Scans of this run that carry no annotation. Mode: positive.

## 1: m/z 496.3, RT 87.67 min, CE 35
[184.1,1000]
[440.2,97]
[450.1,32]
[478.3,657]

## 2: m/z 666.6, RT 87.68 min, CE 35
[207.2,178]
[309.3,151]
[329.3,123]
[431.4,150]
[487.6,108]
[490.0,108]
[504.4,133]
[516.1,152]
[517.5,116]
[535.4,145]
[554.4,148]
[581.3,122]
[589.9,198]
[592.4,138]
[609.3,625]
[610.4,513]
[620.5,275]
[631.2,109]
[637.7,281]
[638.7,114]
[648.4,1000]
[649.3,184]

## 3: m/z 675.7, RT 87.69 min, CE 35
[214.6,288]
[261.1,334]
[323.2,280]
[329.3,556]
[357.7,254]
[403.4,545]
[469.6,418]
[476.3,417]
[506.9,542]
[513.4,370]
[517.4,405]
[532.6,279]
[534.6,265]
[559.6,397]
[577.4,422]
[601.5,295]
[615.7,815]
[619.9,266]
[639.0,763]
[653.1,433]
[655.1,447]
[657.1,1000]

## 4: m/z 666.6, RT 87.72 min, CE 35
[196.0,193]
[214.9,313]
[267.5,387]
[371.3,146]
[480.0,367]
[498.6,287]
[554.4,616]
[567.5,403]
[571.6,369]
[603.6,264]
[605.8,192]
[607.9,162]
[610.5,280]
[614.9,201]
[617.4,350]
[620.2,665]
[624.7,182]
[630.3,175]
[643.9,442]
[647.0,519]
[648.4,1000]
[650.0,212]

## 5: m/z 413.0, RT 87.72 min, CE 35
[131.0,133]
[144.9,214]
[146.8,74]
[161.0,92]
[177.0,89]
[186.2,51]
[194.8,625]
[211.1,61]
[226.9,80]
[251.0,152]
[268.8,79]
[300.8,1000]
[309.3,77]
[325.1,60]
[339.9,97]
[349.3,57]
[367.1,178]
[371.6,112]
[393.9,62]
[394.8,462]
[395.5,375]
[397.2,84]

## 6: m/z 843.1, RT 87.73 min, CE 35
[263.1,193]
[415.1,175]
[443.6,205]
[469.4,281]
[503.8,302]
[521.3,374]
[569.5,349]
[597.2,313]
[634.4,497]
[662.0,410]
[663.1,435]
[684.4,414]
[711.3,527]
[713.1,198]
[737.4,253]
[755.9,274]
[768.7,325]
[779.2,207]
[788.1,258]
[806.4,170]
[824.4,1000]
[825.1,190]

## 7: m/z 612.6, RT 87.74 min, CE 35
[269.0,220]
[347.3,173]
[377.0,347]
[381.4,320]
[384.0,310]
[390.2,328]
[439.6,160]
[450.0,308]
[454.1,194]
[480.6,200]
[514.1,205]
[536.0,177]
[538.3,177]
[555.6,339]
[566.6,163]
[567.3,271]
[571.0,212]
[576.0,240]
[577.2,251]
[585.2,200]
[594.2,1000]
[595.1,268]

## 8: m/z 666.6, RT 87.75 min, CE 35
[203.0,338]
[255.4,226]
[296.8,206]
[373.0,236]
[409.1,198]
[422.9,270]
[440.0,270]
[489.6,330]
[498.4,303]
[554.3,420]
[556.4,338]
[568.8,256]
[572.6,339]
[574.7,202]
[578.5,248]
[586.3,530]
[598.9,655]
[610.1,302]
[634.6,389]
[635.4,407]
[648.1,1000]
[649.0,370]

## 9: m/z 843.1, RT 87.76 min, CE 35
[266.1,542]
[267.0,1000]
[275.5,514]
[291.3,534]
[315.2,455]
[344.3,496]
[355.2,737]
[363.3,461]
[407.3,372]
[533.5,499]
[548.6,533]
[551.9,964]
[684.4,475]
[755.4,601]
[767.4,576]
[772.5,698]
[782.7,412]
[796.7,950]
[801.8,475]
[803.9,554]
[815.3,455]
[824.7,376]

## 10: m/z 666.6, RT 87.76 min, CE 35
[336.9,275]
[355.2,248]
[388.9,370]
[399.3,316]
[411.7,543]
[439.3,248]
[450.6,1000]
[452.5,546]
[512.8,306]
[525.5,435]
[557.8,322]
[567.0,336]
[579.0,685]
[600.2,346]
[605.7,236]
[606.8,238]
[609.7,407]
[611.4,448]
[631.1,555]
[632.0,401]
[648.8,391]
[649.6,831]

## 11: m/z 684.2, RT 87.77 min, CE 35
[254.9,36]
[267.1,36]
[281.1,41]
[325.0,138]
[340.9,690]
[355.0,150]
[358.6,85]
[401.3,33]
[429.1,1000]
[445.3,39]
[454.5,40]
[653.3,33]
[665.4,121]

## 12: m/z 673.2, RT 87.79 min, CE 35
[227.4,326]
[267.4,606]
[283.1,384]
[292.9,397]
[305.3,425]
[335.2,385]
[340.5,371]
[450.1,350]
[465.2,376]
[503.2,579]
[522.1,498]
[533.3,802]
[553.0,570]
[560.5,509]
[566.5,1000]
[593.9,527]
[606.5,420]
[612.1,341]
[637.5,542]
[638.5,973]
[639.1,703]
[654.9,848]

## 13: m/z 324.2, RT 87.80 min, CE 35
[212.1,35]
[268.1,1000]

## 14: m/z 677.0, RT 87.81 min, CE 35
[317.2,280]
[349.3,116]
[363.3,115]
[370.9,132]
[409.4,173]
[457.3,180]
[462.3,109]
[500.2,256]
[525.5,145]
[589.3,111]
[595.6,297]
[603.2,115]
[612.4,161]
[614.5,183]
[621.7,436]
[628.0,184]
[631.2,299]
[634.9,176]
[648.1,227]
[658.4,1000]
[659.2,353]
[659.8,180]

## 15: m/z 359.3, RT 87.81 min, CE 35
[247.3,39]
[251.3,269]
[265.3,78]
[315.2,36]
[323.3,69]
[341.2,1000]

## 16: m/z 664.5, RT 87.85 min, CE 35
[495.2,37]
[551.2,80]
[552.4,338]
[607.3,169]
[608.3,1000]
[622.8,33]

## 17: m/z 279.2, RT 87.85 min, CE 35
[94.9,276]
[108.9,166]
[121.0,106]
[122.9,244]
[135.0,117]
[137.0,212]
[149.1,119]
[150.9,192]
[166.9,203]
[173.1,116]
[177.0,89]
[179.0,106]
[187.1,125]
[191.1,96]
[209.1,268]
[219.2,103]
[221.1,248]
[223.2,173]
[235.0,186]
[243.2,471]
[251.0,164]
[261.1,1000]

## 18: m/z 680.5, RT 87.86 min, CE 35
[254.9,129]
[326.3,190]
[335.3,146]
[403.5,134]
[410.2,211]
[425.4,242]
[445.4,115]
[470.1,99]
[490.4,161]
[501.4,172]
[516.8,368]
[517.9,252]
[533.8,282]
[549.6,391]
[613.1,444]
[617.3,612]
[624.4,433]
[633.9,170]
[636.7,197]
[644.2,272]
[662.3,1000]
[663.4,244]

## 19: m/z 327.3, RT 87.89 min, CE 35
[128.8,38]
[129.9,35]
[155.0,35]
[214.1,65]
[228.2,42]
[250.3,98]
[282.1,95]
[292.2,45]
[310.2,1000]

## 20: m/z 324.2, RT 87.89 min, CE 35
[212.1,32]
[268.1,1000]

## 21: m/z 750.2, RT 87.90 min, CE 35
[238.9,237]
[287.2,314]
[333.3,694]
[355.5,253]
[393.6,332]
[405.7,215]
[443.5,418]
[486.6,291]
[521.1,236]
[536.7,503]
[586.1,246]
[599.6,737]
[617.4,246]
[619.7,294]
[636.2,448]
[643.4,248]
[701.2,211]
[709.1,305]
[719.3,628]
[731.0,833]
[732.6,1000]
[733.3,330]

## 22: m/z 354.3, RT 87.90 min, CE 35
[295.2,75]
[313.2,1000]
[331.1,480]
[336.2,263]

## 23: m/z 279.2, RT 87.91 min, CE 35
[80.9,145]
[94.8,403]
[108.9,127]
[122.9,237]
[137.0,195]
[151.0,204]
[165.1,120]
[166.9,187]
[173.1,121]
[179.1,123]
[187.0,160]
[193.0,166]
[195.0,157]
[205.1,146]
[209.2,325]
[221.1,472]
[223.1,243]
[233.2,137]
[234.9,326]
[237.1,109]
[243.2,462]
[261.2,1000]

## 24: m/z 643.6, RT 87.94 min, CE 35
[250.0,115]
[283.1,108]
[317.3,151]
[327.5,494]
[335.6,669]
[368.1,457]
[387.3,125]
[391.5,181]
[393.5,125]
[411.1,125]
[434.4,171]
[467.0,146]
[476.9,134]
[529.3,117]
[555.3,180]
[571.9,249]
[573.2,158]
[597.0,205]
[599.0,256]
[607.0,112]
[611.1,191]
[625.2,1000]

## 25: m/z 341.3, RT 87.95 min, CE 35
[123.0,50]
[249.2,47]
[301.2,49]
[307.4,59]
[325.1,1000]

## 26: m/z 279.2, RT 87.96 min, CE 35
[80.9,136]
[95.0,235]
[108.9,166]
[123.0,150]
[135.0,103]
[137.0,144]
[149.1,191]
[151.0,125]
[161.1,98]
[163.1,135]
[167.0,140]
[181.1,102]
[193.1,156]
[195.1,122]
[205.0,138]
[209.1,142]
[221.2,255]
[223.1,108]
[235.1,116]
[243.3,499]
[251.0,99]
[261.2,1000]

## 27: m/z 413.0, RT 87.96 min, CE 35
[128.9,94]
[143.0,80]
[144.8,298]
[157.0,166]
[194.9,421]
[215.1,108]
[218.9,137]
[229.2,77]
[250.9,191]
[253.2,106]
[300.8,1000]
[327.3,91]
[331.2,97]
[340.1,79]
[352.2,99]
[367.2,87]
[369.3,76]
[377.3,93]
[381.2,125]
[390.3,100]
[394.2,556]
[395.3,667]

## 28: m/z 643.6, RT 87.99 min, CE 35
[241.3,237]
[332.5,243]
[336.4,435]
[349.4,353]
[358.4,636]
[443.2,314]
[455.2,355]
[471.2,468]
[472.3,385]
[485.4,413]
[500.7,561]
[513.2,258]
[555.4,327]
[557.9,403]
[577.1,327]
[583.3,279]
[597.3,1000]
[607.1,449]
[608.3,977]
[620.0,370]
[625.2,813]
[626.5,442]

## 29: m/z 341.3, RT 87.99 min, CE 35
[122.9,42]
[301.2,40]
[307.3,78]
[325.2,1000]

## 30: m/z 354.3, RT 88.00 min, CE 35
[295.2,95]
[313.2,1000]
[330.5,47]
[331.2,380]
[336.3,185]
[337.3,33]

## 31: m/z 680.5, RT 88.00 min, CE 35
[225.1,234]
[353.7,204]
[368.5,98]
[404.2,130]
[442.2,165]
[483.1,215]
[503.2,97]
[538.8,273]
[551.3,150]
[579.2,90]
[590.1,111]
[591.1,131]
[623.5,102]
[631.4,88]
[632.6,119]
[633.8,347]
[644.5,1000]
[647.8,84]
[662.3,419]
[663.2,371]
[668.4,161]
[671.2,124]

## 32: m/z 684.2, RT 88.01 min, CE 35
[221.2,33]
[267.0,33]
[324.3,32]
[325.2,68]
[341.1,357]
[355.0,154]
[429.1,1000]
[665.4,95]

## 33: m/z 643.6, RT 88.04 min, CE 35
[197.2,124]
[284.3,168]
[308.5,215]
[311.2,169]
[335.4,961]
[381.3,211]
[383.1,240]
[402.1,166]
[443.1,157]
[469.0,127]
[476.7,177]
[519.2,350]
[540.2,266]
[565.0,134]
[571.1,254]
[583.6,168]
[588.1,333]
[590.6,309]
[597.2,209]
[602.3,241]
[611.3,189]
[625.5,1000]

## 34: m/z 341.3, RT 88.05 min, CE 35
[108.9,32]
[301.4,33]
[307.3,91]
[325.2,1000]

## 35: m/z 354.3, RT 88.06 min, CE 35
[313.1,1000]
[331.0,465]
[336.3,182]
[337.3,42]

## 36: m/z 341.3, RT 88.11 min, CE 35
[121.0,40]
[135.0,40]
[247.2,67]
[299.2,36]
[305.3,42]
[323.3,1000]

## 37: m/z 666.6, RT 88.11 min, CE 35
[301.2,116]
[400.1,100]
[406.0,116]
[423.2,178]
[425.5,112]
[484.1,89]
[536.3,239]
[552.3,139]
[554.5,296]
[565.1,90]
[588.9,78]
[607.2,113]
[610.7,272]
[622.5,196]
[629.9,90]
[631.1,250]
[634.6,149]
[639.9,85]
[643.3,195]
[648.1,1000]
[649.0,214]
[651.3,129]

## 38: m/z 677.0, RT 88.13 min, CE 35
[271.0,181]
[279.3,229]
[349.3,152]
[401.5,279]
[457.5,152]
[487.4,203]
[537.2,211]
[541.1,175]
[547.2,185]
[549.6,206]
[572.3,157]
[578.8,225]
[592.5,275]
[617.4,448]
[620.5,171]
[627.7,169]
[631.6,347]
[654.8,249]
[658.4,1000]
[659.3,946]
[660.0,162]
[662.2,270]

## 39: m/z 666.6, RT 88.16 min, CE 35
[224.0,211]
[337.0,115]
[384.6,232]
[468.2,186]
[524.4,111]
[542.0,152]
[553.5,309]
[560.4,120]
[567.2,153]
[576.0,117]
[578.2,182]
[581.6,191]
[592.1,364]
[598.7,229]
[609.1,243]
[610.1,733]
[618.4,158]
[630.2,190]
[631.9,114]
[638.7,139]
[648.0,1000]
[649.1,432]

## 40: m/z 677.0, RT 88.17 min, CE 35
[219.0,420]
[287.0,516]
[306.8,631]
[317.4,415]
[320.8,400]
[362.1,355]
[368.2,375]
[379.1,296]
[416.8,329]
[445.1,370]
[455.9,370]
[470.5,298]
[489.1,357]
[505.2,380]
[509.2,334]
[589.4,748]
[593.5,376]
[613.2,442]
[615.4,496]
[640.7,547]
[658.3,1000]
[659.4,348]

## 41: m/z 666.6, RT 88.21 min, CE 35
[254.2,188]
[309.1,216]
[359.0,187]
[385.0,175]
[434.2,255]
[459.2,236]
[475.3,405]
[498.7,272]
[504.5,289]
[525.5,511]
[548.2,395]
[554.3,198]
[559.0,337]
[567.5,242]
[573.7,178]
[590.8,573]
[609.3,1000]
[610.3,569]
[628.4,191]
[646.2,214]
[648.2,534]
[649.2,408]

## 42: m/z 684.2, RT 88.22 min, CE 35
[267.0,41]
[341.1,452]
[343.1,41]
[354.7,59]
[429.0,1000]
[637.8,31]
[665.2,43]
[666.1,78]
[666.7,63]

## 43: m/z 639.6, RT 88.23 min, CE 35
[187.0,125]
[205.1,120]
[251.3,130]
[369.4,207]
[371.0,175]
[387.3,220]
[388.8,571]
[389.5,248]
[407.0,298]
[417.3,112]
[443.1,111]
[480.9,107]
[505.2,131]
[509.4,210]
[565.3,147]
[593.0,144]
[597.0,119]
[603.5,208]
[605.2,107]
[611.5,224]
[621.4,1000]
[622.1,173]

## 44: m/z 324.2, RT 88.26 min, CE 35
[212.0,34]
[268.1,1000]

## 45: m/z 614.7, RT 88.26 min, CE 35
[181.2,155]
[187.2,184]
[211.2,138]
[255.2,221]
[333.4,172]
[356.2,140]
[365.3,156]
[371.4,178]
[393.3,128]
[433.9,137]
[473.5,138]
[479.5,122]
[542.0,221]
[551.1,157]
[557.9,123]
[561.1,160]
[568.1,175]
[569.5,129]
[579.2,452]
[585.3,116]
[596.3,782]
[597.2,1000]

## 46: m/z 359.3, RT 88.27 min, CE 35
[133.0,35]
[197.1,36]
[247.2,43]
[251.3,201]
[257.0,45]
[265.1,157]
[310.1,35]
[313.0,36]
[315.2,37]
[323.2,38]
[341.2,1000]
[342.2,52]
[343.2,34]

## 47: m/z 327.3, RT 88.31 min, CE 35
[200.0,33]
[214.2,41]
[228.1,55]
[250.2,62]
[279.3,34]
[282.1,111]
[292.2,49]
[310.2,1000]

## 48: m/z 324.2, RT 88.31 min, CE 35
[212.1,37]
[268.1,1000]

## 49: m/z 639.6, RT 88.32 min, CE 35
[184.2,60]
[275.3,59]
[283.0,59]
[304.3,106]
[371.2,60]
[387.1,293]
[389.3,591]
[406.1,94]
[406.9,154]
[447.2,61]
[502.3,105]
[507.4,73]
[551.4,229]
[552.4,57]
[566.0,164]
[603.1,90]
[604.5,68]
[607.4,112]
[616.3,118]
[621.6,1000]
[622.5,57]
[630.3,215]

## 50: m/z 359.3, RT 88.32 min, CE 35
[233.2,31]
[247.2,61]
[251.2,212]
[265.4,39]
[323.1,65]
[341.1,1000]

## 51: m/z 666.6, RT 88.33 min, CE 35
[222.8,128]
[251.2,89]
[279.1,91]
[325.6,83]
[335.2,172]
[346.3,140]
[365.3,96]
[395.3,96]
[397.1,84]
[401.3,131]
[417.4,133]
[418.2,189]
[435.3,99]
[441.3,82]
[469.0,91]
[487.1,126]
[493.2,182]
[563.3,134]
[567.0,201]
[631.0,123]
[637.3,218]
[649.8,1000]

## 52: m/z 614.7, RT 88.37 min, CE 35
[236.1,173]
[342.9,197]
[351.1,429]
[382.3,188]
[385.4,224]
[461.9,241]
[467.2,229]
[505.6,178]
[519.3,220]
[530.3,243]
[541.6,239]
[547.1,167]
[554.3,334]
[555.6,543]
[557.3,224]
[558.1,178]
[561.1,543]
[569.3,280]
[578.3,529]
[587.1,273]
[596.1,575]
[597.2,1000]

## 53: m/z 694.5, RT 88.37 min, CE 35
[607.3,67]
[663.3,1000]

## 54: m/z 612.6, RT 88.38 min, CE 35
[267.1,247]
[305.4,281]
[338.4,274]
[339.3,281]
[356.9,456]
[388.1,410]
[432.3,391]
[466.6,416]
[475.4,460]
[522.7,560]
[525.1,370]
[532.2,248]
[549.0,316]
[551.2,401]
[553.0,372]
[568.9,361]
[570.9,726]
[577.4,256]
[585.6,338]
[594.7,1000]
[595.3,498]
[603.5,316]

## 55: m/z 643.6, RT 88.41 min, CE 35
[184.7,281]
[237.5,114]
[335.4,429]
[336.6,229]
[372.1,83]
[380.6,264]
[401.3,121]
[439.4,94]
[479.8,84]
[481.0,171]
[542.3,88]
[553.2,90]
[554.0,155]
[555.4,82]
[576.1,85]
[594.2,132]
[607.4,154]
[608.3,120]
[609.2,219]
[620.7,129]
[625.2,1000]
[643.7,290]

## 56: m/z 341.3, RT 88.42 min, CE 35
[137.0,41]
[301.2,37]
[307.2,73]
[325.2,1000]

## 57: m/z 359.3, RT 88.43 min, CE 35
[251.2,247]
[265.2,91]
[315.2,42]
[331.3,47]
[341.2,1000]
[342.1,45]

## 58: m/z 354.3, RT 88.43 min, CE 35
[295.2,39]
[313.2,1000]
[331.0,421]
[336.3,145]

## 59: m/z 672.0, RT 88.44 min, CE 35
[224.2,168]
[286.7,284]
[385.2,188]
[407.3,121]
[417.2,233]
[422.9,173]
[433.4,125]
[440.3,162]
[445.4,171]
[448.3,184]
[494.4,188]
[531.1,131]
[541.3,146]
[567.4,297]
[584.5,157]
[587.4,187]
[608.4,211]
[614.2,173]
[626.8,150]
[653.4,1000]
[654.1,356]
[655.2,519]

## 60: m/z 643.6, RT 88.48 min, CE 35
[308.3,184]
[321.4,312]
[335.5,1000]
[349.4,415]
[353.3,352]
[370.9,416]
[389.6,241]
[428.3,491]
[439.1,151]
[493.9,244]
[500.0,174]
[531.8,260]
[535.5,220]
[537.4,197]
[564.0,346]
[568.1,157]
[582.3,223]
[585.0,170]
[596.9,148]
[607.2,420]
[619.7,259]
[625.2,959]

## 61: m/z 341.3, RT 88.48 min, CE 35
[247.1,54]
[301.1,35]
[307.2,67]
[315.2,34]
[325.2,1000]

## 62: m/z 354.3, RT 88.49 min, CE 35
[295.2,70]
[313.2,1000]
[331.0,412]
[336.2,245]

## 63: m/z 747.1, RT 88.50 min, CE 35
[237.2,405]
[272.0,331]
[282.1,334]
[293.2,565]
[360.3,297]
[405.3,372]
[427.3,1000]
[428.5,375]
[435.3,465]
[457.4,708]
[485.4,590]
[518.3,346]
[519.5,375]
[590.4,356]
[598.4,887]
[627.4,532]
[658.3,360]
[663.6,900]
[697.6,401]
[702.2,668]
[728.4,914]
[729.5,766]

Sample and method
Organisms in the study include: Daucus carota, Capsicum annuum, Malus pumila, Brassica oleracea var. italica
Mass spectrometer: LTQ-FT (Thermo Fisher Scientific)
Sample: organism: Allium cepa; tissue: peeled bulb; isolate: KDRI2022_SE62_KP012
Data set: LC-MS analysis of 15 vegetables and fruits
